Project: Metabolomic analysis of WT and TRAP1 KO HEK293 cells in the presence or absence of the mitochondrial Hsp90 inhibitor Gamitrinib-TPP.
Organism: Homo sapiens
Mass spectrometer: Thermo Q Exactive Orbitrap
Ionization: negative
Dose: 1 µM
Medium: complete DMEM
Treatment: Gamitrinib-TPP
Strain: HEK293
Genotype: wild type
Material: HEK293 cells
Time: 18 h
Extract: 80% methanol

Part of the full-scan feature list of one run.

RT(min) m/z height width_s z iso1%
12.74 135.945 6.2e5 15 - -
12.74 96.973 4.2e5 15 - -
12.76 117.019 5.3e6 15 1 4
12.76 147.030 1.8e6 15 1 5
12.76 287.995 1.2e6 20 1 8
12.76 216.928 1.2e6 55 - -
12.76 194.956 3.6e5 24 - -
12.78 78.959 3.9e6 8 - -
12.78 390.901 2.0e6 22 - -
12.78 512.823 1.9e6 22 - -
12.78 112.040 1.4e6 9 - -
12.78 414.846 1.1e6 27 1 6
12.78 196.951 1.0e6 23 - -
12.78 132.946 1.0e6 17 - -
12.78 156.991 4.5e5 434 - -
12.81 194.947 6.4e7 22 - -
12.81 96.970 6.4e7 11 1 0
12.81 176.936 2.1e7 23 1 0
12.81 292.924 1.7e7 24 1 1
12.81 178.973 1.7e6 57 - -
12.81 488.878 5.2e5 17 - -
12.83 112.986 8.4e5 14 - -
12.85 89.024 4.0e6 17 - -
12.85 194.943 9.3e5 17 - -
12.85 610.805 7.3e5 22 1 6
12.85 510.860 3.9e5 31 - -
12.89 96.970 5.4e7 19 - -
12.89 112.040 1.3e6 9 - -
12.89 196.895 6.3e5 40 - -
12.91 87.009 1.3e6 31 - -
12.91 87.020 5.1e5 374 - -
12.94 119.035 4.2e6 483 1 5
12.98 127.015 9.8e5 19 - -
13.00 314.906 1.1e6 50 - -
13.00 259.022 5.8e5 22 1 8
13.02 412.883 1.2e6 41 - -
13.11 83.025 4.3e5 398 - -
13.13 334.880 1.7e6 48 - -
13.15 289.033 3.8e5 17 1 10
13.17 242.991 4.7e5 14 1 6
13.19 145.014 8.3e6 15 1 6
13.19 101.024 1.6e6 32 1 5
13.22 394.846 3.8e5 51 1 12
13.28 308.099 4.8e6 14 1 12
13.30 89.025 3.7e6 9 - -
13.30 406.076 2.6e6 13 1 12
13.30 115.040 7.4e5 358 - -
13.34 230.991 4.5e5 17 - -
13.39 133.014 3.1e7 17 1 5
13.41 141.017 4.2e6 32 - -
13.41 168.991 9.3e5 19 1 4
13.43 115.004 1.5e6 21 1 5
13.45 89.025 3.7e6 5 - -
13.54 78.959 7.9e5 42 - -
13.56 565.051 4.2e6 14 1 17
13.56 166.994 1.1e6 22 - -
13.60 263.476 1.8e6 17 2 23
13.60 259.023 8.6e5 17 1 8
13.60 587.982 6.1e5 17 1 26
13.63 505.989 4.1e6 16 1 11
13.63 293.486 1.1e6 16 2 24
13.63 426.023 6.9e5 18 1 10
13.65 254.914 4.1e6 52 - -
13.65 89.025 3.7e6 12 - -
13.65 314.880 2.0e6 29 - -
13.65 236.903 5.4e5 53 - -
13.69 374.847 4.6e5 25 1 16
13.73 402.995 2.3e6 17 1 9
13.78 89.025 3.4e6 7 - -
13.82 135.945 8.4e5 31 1 3
13.82 152.986 4.7e5 17 - -
13.84 175.036 5.5e6 14 1 5
13.84 132.030 2.1e6 14 1 5
13.86 166.994 1.0e6 9 - -
13.95 174.947 5.8e6 63 - -
13.95 252.925 3.1e6 55 - -
13.95 234.914 1.5e6 55 - -
13.95 330.902 1.1e6 54 1 14
13.95 312.891 1.0e6 54 - -
13.97 272.000 1.2e6 17 1 7
14.02 348.912 4.5e5 54 1 15
14.04 166.994 1.1e6 51 - -
14.04 338.067 4.4e5 13 1 12
14.04 146.046 3.9e5 43 1 6
14.04 402.011 3.6e5 17 1 10
14.06 246.062 1.4e6 18 1 9
14.08 611.151 3.2e6 14 1 24
14.08 305.069 2.5e6 13 2 24
14.08 633.133 3.5e5 14 1 26
14.13 89.025 3.6e6 25 - -
14.13 262.963 1.0e6 22 - -
14.15 184.986 7.6e6 18 1 3
14.15 340.941 4.5e5 20 1 11
14.17 393.073 4.1e5 16 1 13
14.19 226.942 7.1e5 17 - -
14.26 440.133 6.9e5 16 1 20
14.26 236.024 4.0e5 14 1 9
14.30 141.017 4.8e6 47 - -
14.30 195.008 1.8e6 16 1 4
14.30 489.077 4.3e5 13 1 18
14.37 401.061 1.8e6 14 1 13
14.37 275.089 5.8e5 14 1 11
14.39 303.084 1.1e7 14 1 13
14.39 285.073 1.9e6 14 1 12
14.50 261.073 3.7e6 12 1 10
14.52 96.960 3.3e6 5 - -
14.52 168.981 8.0e5 16 1 4
14.54 247.057 1.0e6 12 1 9
14.59 88.988 1.2e6 29 - -
14.59 401.051 4.7e5 9 1 10
14.65 89.025 3.6e6 26 - -
14.65 127.015 9.3e5 95 - -
14.65 216.919 4.5e5 20 - -
14.67 166.975 2.9e6 20 1 3
14.67 194.937 1.0e6 20 - -
14.67 78.959 6.6e5 29 - -
14.72 96.960 1.2e7 20 - -
14.72 264.943 3.1e6 12 1 3
14.72 244.953 8.5e5 24 - -
14.72 176.927 4.0e5 13 - -
14.74 194.928 9.9e6 12 - -
14.74 174.938 3.5e6 17 - -
14.74 216.910 9.8e5 13 - -
14.74 196.923 9.0e5 12 - -
14.76 98.956 5.8e5 20 - -
14.80 252.915 1.1e6 21 - -
14.83 270.926 2.2e6 24 - -
14.83 348.903 7.6e5 26 1 15
14.83 138.971 7.3e5 20 - -
14.87 166.994 1.0e6 17 - -
14.87 482.962 7.6e5 18 1 11
14.87 251.962 3.6e5 18 2 22
14.89 89.025 3.4e6 8 - -
14.96 254.913 4.0e5 26 - -
14.98 135.945 5.1e5 16 - -
14.98 78.959 3.6e5 30 - -
15.00 174.947 4.1e6 78 - -
15.00 252.924 2.2e6 76 - -
15.00 234.914 1.1e6 20 - -
15.02 330.902 7.7e5 18 1 15
15.02 312.891 6.6e5 20 - -
15.11 96.970 3.3e6 12 - -
15.11 423.126 6.8e5 14 1 18
15.20 89.025 3.6e6 9 - -
15.22 294.994 4.1e5 32 1 7
15.24 191.020 3.2e7 26 1 7
15.24 173.009 1.3e6 17 1 6
15.24 166.994 1.1e6 12 - -
15.24 111.009 9.0e5 28 - -
15.24 129.020 4.9e5 21 1 7
15.27 89.024 3.6e6 12 - -
15.29 87.009 1.3e6 344 - -
15.33 338.989 6.0e5 34 - -
15.33 372.971 4.6e5 28 - -
15.35 155.002 4.0e6 17 - -
15.48 89.025 3.6e6 16 - -
15.48 96.970 3.0e6 11 - -
15.55 306.077 4.0e5 146 1 10
15.62 304.079 1.1e6 15 1 11
15.62 422.088 4.0e5 15 1 15
15.64 96.970 2.8e6 107 - -
15.68 89.025 3.4e6 8 - -
15.77 141.017 5.3e6 115 - -
15.79 166.994 1.1e6 29 - -
16.06 89.024 3.5e6 5 - -
16.08 146.046 8.5e5 5 - -
16.12 89.025 3.3e6 4 - -
16.17 89.025 3.5e6 9 - -
16.28 166.994 1.1e6 62 - -
16.30 204.034 2.3e6 28 1 7
16.32 248.024 5.6e6 25 1 8
16.43 145.098 5.3e6 29 1 7
16.45 94.981 4.8e5 444 - -
16.47 319.064 1.1e6 35 1 10
16.54 227.102 4.7e5 33 - -
16.58 155.002 4.2e6 216 - -
16.58 89.025 3.4e6 8 - -
16.67 89.025 3.3e6 9 - -
16.74 154.947 3.9e5 7 - -
16.86 173.104 3.2e6 9 - -
16.91 172.958 5.3e6 214 - -
16.91 154.948 4.3e5 39 - -
16.91 174.955 3.8e5 209 - -
16.99 173.104 3.7e6 19 - -
16.99 236.016 5.5e5 15 - -
16.99 255.108 4.8e5 27 1 9
17.01 232.979 1.1e6 209 - -
17.08 89.025 3.4e6 12 - -
17.08 208.935 1.9e6 59 - -
17.08 210.932 7.1e5 63 - -
17.08 286.912 3.7e5 56 - -
17.12 89.024 3.6e6 5 - -
17.21 127.015 9.5e5 149 - -
17.27 272.883 1.3e6 46 - -
17.30 166.994 1.1e6 55 - -
17.38 116.929 1.3e6 30 - -
17.45 194.906 5.8e6 47 - -
17.45 195.906 1.0e6 44 1 8
17.47 320.063 1.5e7 17 1 13
17.47 302.052 3.9e6 17 1 13
17.47 96.970 1.7e6 94 - -
17.47 342.044 7.4e5 16 1 14
17.49 116.929 1.6e6 20 - -
17.67 141.017 5.8e6 98 - -
17.80 112.937 5.3e5 20 - -
17.84 89.025 3.7e6 33 - -
17.93 166.994 1.0e6 26 - -
17.98 141.017 6.0e6 22 - -
17.98 127.015 9.5e5 22 - -
18.06 89.025 3.6e6 4 - -
18.20 89.025 3.6e6 12 - -
18.35 166.994 1.1e6 44 - -
18.35 154.948 3.5e5 16 - -
18.39 406.903 6.1e5 106 1 20
18.44 135.945 4.7e5 81 - -
18.59 154.948 3.5e5 12 - -
18.66 89.024 3.7e6 32 - -
18.66 127.015 9.8e5 44 - -
18.86 173.958 5.2e5 214 - -
18.86 154.948 3.9e5 9 - -
18.88 232.925 6.6e5 85 - -
18.92 89.025 3.4e6 8 - -
18.92 121.031 4.8e5 436 - -
20.75 141.017 7.7e5 7 1 4
20.75 75.009 5.6e5 7 - -
20.78 133.014 7.0e5 11 1 5
20.78 117.019 6.7e5 12 1 4
20.85 75.009 5.8e5 10 1 2
20.85 98.025 4.7e5 12 - -
21.03 96.970 4.0e5 8 - -
21.03 94.981 3.9e5 8 - -
21.08 155.002 5.5e5 7 1 2
21.08 83.025 5.4e5 8 1 3
21.08 242.985 4.0e5 8 1 6
21.21 155.002 4.7e5 7 - -
21.21 141.017 4.4e5 7 - -
21.21 172.958 3.6e5 8 - -
21.40 155.002 4.0e5 4 - -
21.40 83.025 3.7e5 4 - -
21.47 172.958 4.7e5 12 - -
21.47 133.014 4.7e5 4 - -
21.47 141.017 4.6e5 13 - -
21.49 98.025 2.0e6 5 - -
21.49 75.009 1.2e6 4 - -
21.49 106.041 8.0e5 5 - -
21.49 97.041 5.3e5 5 - -
21.49 109.041 4.9e5 5 - -
21.53 165.986 3.3e6 5 - -
21.57 83.025 3.7e6 5 - -
21.57 75.009 2.0e6 5 1 2
21.57 85.004 1.1e6 5 - -
21.57 106.041 1.1e6 8 - -
21.57 92.025 9.4e5 5 1 4
21.57 99.020 8.8e5 4 1 3
21.57 97.041 7.5e5 5 - -
21.57 95.025 6.2e5 5 - -
21.57 182.964 6.2e5 19 1 4
21.57 111.020 6.1e5 5 - -
21.57 107.025 6.0e5 5 1 7
21.57 108.020 5.8e5 5 1 4
21.57 90.010 5.8e5 5 - -
21.57 96.009 5.6e5 5 - -
21.57 113.036 5.6e5 5 - -
21.57 72.993 5.4e5 5 1 2
21.57 102.020 5.4e5 5 1 3
21.57 84.009 5.3e5 5 - -
21.57 122.036 5.3e5 8 - -
21.57 93.009 4.9e5 5 - -
21.57 86.025 4.7e5 5 - -
21.57 103.004 4.7e5 8 - -
21.57 145.963 4.7e5 8 - -
21.57 96.970 4.5e5 9 - -
21.57 155.002 4.4e5 10 - -
21.57 91.030 4.4e5 5 - -
21.57 100.999 4.3e5 5 - -
21.57 88.988 3.9e5 5 - -
21.57 88.004 3.6e5 5 - -
21.66 137.036 3.9e5 9 1 6
21.70 172.958 3.8e5 10 - -
21.72 98.025 2.6e6 4 - -
21.72 75.009 1.6e6 5 - -
21.72 85.004 1.2e6 4 1 2
21.72 133.014 1.1e6 9 1 4
21.72 117.019 9.5e5 9 1 4
21.72 103.004 5.3e5 5 - -
21.72 114.020 5.3e5 5 1 5
21.72 102.020 5.1e5 4 - -
21.72 96.009 4.9e5 5 - -
21.72 72.993 4.4e5 5 - -
21.72 125.036 4.2e5 9 - -
21.72 141.017 3.8e5 10 1 4
21.74 99.020 6.7e5 5 - -
21.74 155.002 5.6e5 4 - -
21.74 113.036 5.6e5 5 1 4
21.74 96.970 5.4e5 4 - -
21.74 84.009 4.8e5 4 - -
21.74 108.020 4.4e5 5 - -
21.74 86.025 4.3e5 4 - -
21.74 87.009 3.8e5 4 - -
21.74 88.988 3.7e5 5 - -
